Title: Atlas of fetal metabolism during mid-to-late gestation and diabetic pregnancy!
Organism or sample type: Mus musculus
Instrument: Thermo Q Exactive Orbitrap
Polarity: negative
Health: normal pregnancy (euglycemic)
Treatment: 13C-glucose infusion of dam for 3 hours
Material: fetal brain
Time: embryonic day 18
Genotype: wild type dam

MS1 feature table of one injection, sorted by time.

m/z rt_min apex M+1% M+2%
361.148 12.42 1.6e4 - -
99.007 12.42 1.4e4 - -
158.080 12.42 1.4e4 - -
272.991 12.42 1.4e4 - -
226.107 12.42 1.3e4 - -
164.033 12.42 1.2e4 - -
440.018 12.47 1.8e5 12 -
194.028 12.47 1.2e5 - -
488.134 12.47 1.1e5 34 -
319.984 12.47 9.6e4 - -
707.071 12.47 5.1e4 - -
195.031 12.47 4.2e4 - -
184.934 12.47 2.7e4 - -
441.966 12.47 2.6e4 - -
896.175 12.47 1.9e4 - -
230.984 12.47 1.8e4 - -
137.034 12.47 1.5e4 - -
142.085 12.47 1.5e4 - -
535.541 12.47 1.4e4 - -
100.021 12.47 1.3e4 - -
124.038 12.47 9.6e3 - -
137.531 12.52 1.8e5 - -
80.015 12.52 1.5e5 - -
984.177 12.52 1.3e5 45 -
284.039 12.52 1.2e5 - -
531.146 12.52 1.2e5 18 -
358.016 12.52 9.6e4 - -
196.059 12.52 9.3e4 - -
173.007 12.52 8.6e4 - -
665.087 12.52 7.2e4 - -
701.059 12.52 7.2e4 27 -
490.121 12.52 7.0e4 - -
852.214 12.52 5.7e4 - -
761.085 12.52 5.4e4 - -
423.036 12.52 4.7e4 - -
73.680 12.52 4.6e4 - -
417.990 12.52 4.4e4 - -
86.023 12.52 4.0e4 - -
182.978 12.52 3.9e4 - -
107.520 12.52 3.7e4 - -
213.062 12.52 3.5e4 - -
501.014 12.52 2.9e4 - -
874.194 12.52 2.8e4 - -
160.024 12.52 2.6e4 - -
138.032 12.52 2.4e4 - -
205.158 12.52 2.4e4 - -
75.513 12.52 2.3e4 - -
127.049 12.52 2.2e4 - -
360.040 12.52 1.9e4 - -
73.679 12.52 1.8e4 - -
80.266 12.52 1.7e4 - -
155.069 12.52 1.6e4 - -
172.096 12.52 1.6e4 - -
258.060 12.52 1.5e4 - -
148.060 12.52 1.4e4 - -
143.011 12.52 1.4e4 - -
478.002 12.52 1.4e4 - -
294.991 12.52 1.1e4 - -
234.156 12.52 1.1e4 - -
685.093 12.57 1.9e5 23 -
172.059 12.57 1.8e5 - -
320.035 12.57 1.4e5 - -
94.991 12.57 1.3e5 - -
679.078 12.57 1.1e5 28 -
71.237 12.57 8.5e4 - -
320.091 12.57 8.5e4 - -
150.520 12.57 7.3e4 - -
380.026 12.57 7.0e4 - -
302.108 12.57 6.9e4 - -
302.032 12.57 6.9e4 - -
320.212 12.57 5.2e4 - -
302.035 12.57 4.9e4 - -
504.112 12.57 4.8e4 - -
398.037 12.57 4.6e4 - -
346.056 12.57 3.8e4 - -
325.077 12.57 3.1e4 - -
129.515 12.57 3.0e4 - -
362.016 12.57 2.9e4 - -
126.054 12.57 1.7e4 - -
110.019 12.57 1.6e4 - -
264.159 12.57 1.3e4 - -
269.210 12.57 1.3e4 - -
342.030 12.63 1.3e5 17 13
502.010 12.63 9.6e4 19 -
182.971 12.63 7.0e4 - -
320.023 12.63 6.8e4 - -
306.165 12.63 6.2e4 - -
362.028 12.63 4.4e4 - -
344.046 12.63 4.0e4 - -
687.068 12.63 3.6e4 - -
320.011 12.63 3.1e4 - -
783.065 12.63 2.3e4 - -
152.070 12.63 2.2e4 - -
173.080 12.63 1.7e4 - -
114.956 12.63 1.7e4 - -
193.106 12.63 1.7e4 - -
251.163 12.63 1.4e4 - -
116.078 12.63 1.3e4 - -
83.992 12.63 1.1e4 - -
151.038 12.63 1.1e4 - -
182.990 12.68 7.0e4 - -
358.007 12.68 6.6e4 - -
440.005 12.68 6.1e4 23 -
244.165 12.68 4.0e4 - -
723.040 12.68 3.7e4 - -
379.999 12.68 3.2e4 - -
184.950 12.68 2.3e4 - -
201.086 12.68 2.0e4 - -
729.047 12.68 2.0e4 - -
379.988 12.68 1.9e4 - -
535.992 12.68 1.7e4 - -
386.006 12.74 6.1e4 - -
364.011 12.74 5.1e4 39 -
446.015 12.74 1.8e4 - -
455.982 12.74 1.4e4 - -
557.974 12.74 1.2e4 - -
134.016 12.74 1.1e4 - -
272.881 12.80 1.2e5 - -
273.881 12.80 2.2e4 - -
251.061 12.80 1.8e4 - -
385.993 12.80 1.7e4 - -
287.037 12.80 1.7e4 - -
269.072 12.80 1.5e4 - -
245.022 12.80 1.4e4 - -
457.017 12.80 1.4e4 - -
309.051 12.80 1.3e4 - -
188.091 12.80 1.3e4 - -
274.879 12.80 1.2e4 - -
195.904 12.84 1.5e5 9 -
170.995 12.84 1.2e5 - -
494.171 12.84 5.3e4 - -
516.153 12.84 5.0e4 - -
196.901 12.84 3.6e4 - -
538.135 12.84 2.4e4 - -
112.935 12.84 2.1e4 - -
290.892 12.84 2.0e4 - -
411.087 12.84 2.0e4 - -
115.919 12.84 1.6e4 - -
356.184 12.84 1.4e4 - -
336.896 12.84 1.3e4 - -
350.858 12.84 1.0e4 - -
319.061 12.90 7.9e4 - -
195.049 12.90 1.4e4 - -
363.172 12.90 1.4e4 - -
341.177 12.90 9.6e3 - -
182.934 12.96 7.3e4 - -
341.189 12.96 4.6e4 - -
183.028 12.96 2.7e4 - -
343.061 12.96 2.4e4 - -
173.094 12.96 2.4e4 - -
154.060 12.96 2.0e4 - -
293.174 12.96 2.0e4 - -
173.108 12.96 1.7e4 - -
94.969 12.96 1.6e4 - -
187.903 12.96 1.2e4 - -
116.913 12.96 1.1e4 - -
260.127 12.96 9.6e3 - -
369.195 13.02 1.7e5 16 -
235.077 13.02 1.2e5 - -
347.214 13.02 1.0e5 17 -
293.061 13.02 1.0e5 - -
271.080 13.02 8.6e4 - -
384.190 13.02 7.6e4 14 -
213.082 13.02 7.5e4 - -
279.067 13.02 7.3e4 - -
178.058 13.02 6.3e4 - -
391.177 13.02 4.6e4 - -
295.032 13.02 3.4e4 - -
156.076 13.02 3.3e4 - -
211.058 13.02 3.0e4 - -
182.980 13.02 2.6e4 - -
521.324 13.02 2.5e4 - -
445.190 13.02 2.1e4 - -
467.172 13.02 1.7e4 - -
337.025 13.02 1.7e4 - -
543.307 13.02 1.6e4 - -
295.040 13.02 1.5e4 - -
215.080 13.02 1.2e4 - -
385.159 13.02 1.2e4 - -
262.075 13.02 1.1e4 - -
301.049 13.07 7.2e4 - -
173.956 13.07 6.6e4 16 -
182.955 13.07 6.6e4 - -
229.060 13.07 5.7e4 - -
253.075 13.07 5.7e4 - -
257.085 13.07 5.5e4 - -
174.100 13.07 5.3e4 - -
174.953 13.07 4.2e4 - -
315.043 13.07 4.2e4 - -
362.145 13.07 4.2e4 - -
319.047 13.07 3.1e4 - -
369.183 13.07 2.1e4 - -
251.092 13.07 2.1e4 - -
335.024 13.07 2.1e4 - -
184.951 13.07 2.0e4 - -
251.051 13.07 1.7e4 - -
391.165 13.07 1.6e4 - -
315.030 13.07 1.6e4 - -
341.041 13.07 1.5e4 - -
527.953 13.07 1.4e4 - -
